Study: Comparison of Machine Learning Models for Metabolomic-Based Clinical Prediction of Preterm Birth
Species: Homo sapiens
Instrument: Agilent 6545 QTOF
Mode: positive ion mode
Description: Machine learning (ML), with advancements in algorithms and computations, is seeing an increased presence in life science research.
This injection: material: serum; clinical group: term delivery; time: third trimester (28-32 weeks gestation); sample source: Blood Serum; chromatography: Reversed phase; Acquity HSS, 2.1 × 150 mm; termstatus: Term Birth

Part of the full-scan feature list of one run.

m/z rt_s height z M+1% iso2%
176.143 513 1.8e4 1 11 -
306.203 513 1.2e4 1 13 -
417.281 515 9.5e3 1 16 -
437.193 516 8.1e4 1 18 2
323.146 516 1.2e4 1 12 -
395.203 516 1.1e4 1 15 4
347.182 517 1.3e4 1 17 -
333.166 517 2.5e4 1 14 -
317.135 519 7.8e3 1 15 -
277.176 521 2.6e4 1 10 -
311.183 522 6.1e5 1 16 1
289.200 522 4.9e4 1 10 1
361.257 523 1.8e4 1 17 2
343.247 523 1.7e4 1 16 2
383.240 523 4.1e5 1 17 2
309.159 526 7.1e3 1 19 -
391.209 528 5.1e5 1 20 2
398.240 528 8.6e3 1 21 5
386.252 528 8.2e3 1 19 3
387.192 531 1.5e4 1 16 -
409.174 531 1.1e5 1 15 1
194.118 532 3.2e4 1 8 -
325.161 535 1.3e4 1 13 -
323.146 537 3.6e4 1 12 -
497.271 537 1.4e4 1 19 4
331.150 537 7.2e3 1 15 -
241.177 537 7.1e3 1 11 -
425.213 538 3.4e4 1 15 2
415.211 539 1.2e5 1 20 2
432.237 540 8.6e4 1 19 2
490.289 540 1.8e4 1 18 -
437.193 540 6.4e5 1 24 3
468.307 540 4.9e4 1 16 2
851.397 540 3.0e4 1 40 9
453.166 540 2.3e4 1 19 7
253.631 540 7.6e3 2 22 -
563.375 542 8.0e3 1 26 5
391.208 543 3.9e4 1 15 -
176.143 543 1.9e4 1 11 -
270.148 544 3.0e4 1 13 1
236.165 547 1.2e5 1 11 -
519.347 548 1.0e4 1 19 -
323.146 548 2.2e4 1 12 2
494.322 549 9.8e3 1 22 -
540.304 549 9.2e3 1 24 -
518.323 549 2.7e4 - - -
411.198 550 2.6e4 1 14 2
542.323 552 1.0e4 1 21 4
517.172 552 4.0e4 1 15 2
475.323 553 8.9e3 1 20 4
337.234 553 8.2e4 1 13 2
467.260 553 3.8e4 1 16 3
306.263 556 1.1e4 1 14 -
397.255 556 7.1e3 1 18 11
439.229 556 8.0e3 1 18 6
249.182 557 7.0e4 1 11 1
315.156 557 1.5e4 1 14 -
335.182 558 1.5e5 1 12 1
325.197 559 1.5e4 - - -
494.323 560 1.1e5 1 20 2
516.305 560 5.2e4 1 18 -
423.198 560 1.5e4 1 17 -
266.639 560 1.4e4 2 23 -
437.193 564 1.3e5 1 18 2
253.140 564 1.9e4 1 11 -
303.156 566 1.9e4 1 12 -
276.195 567 2.3e4 1 17 2
665.443 567 8.5e3 1 28 6
520.339 571 1.8e5 1 23 3
279.646 571 1.7e4 2 28 -
542.321 572 1.4e5 1 24 -
482.323 572 1.3e4 - - -
504.305 572 1.0e4 - - -
621.417 573 9.4e3 - - -
423.197 573 1.2e4 - - -
566.320 574 1.8e4 1 23 -
544.338 574 3.0e4 1 21 3
373.197 575 7.0e3 1 19 -
478.292 578 3.8e4 1 16 3
526.304 578 2.9e4 1 13 2
500.273 578 8.1e3 1 20 -
453.245 579 2.3e4 1 16 3
577.390 579 8.7e3 1 30 6
425.213 579 7.3e3 1 17 4
525.303 580 1.1e5 - - -
502.291 580 1.2e4 1 19 -
590.320 581 1.3e4 1 23 -
610.307 581 9.5e3 1 21 -
279.647 582 5.5e4 2 25 -
568.337 582 1.8e4 1 24 4
520.340 582 1.0e6 1 29 4
542.322 582 6.7e5 1 29 -
539.312 582 2.6e4 2 53 -
801.986 582 1.0e4 2 87 -
544.339 584 1.9e5 1 24 3
566.321 584 1.2e5 1 24 -
291.646 584 9.0e3 2 30 -
104.106 584 7.7e3 - - -
299.218 585 8.3e3 1 15 -
453.244 586 1.3e4 1 17 4
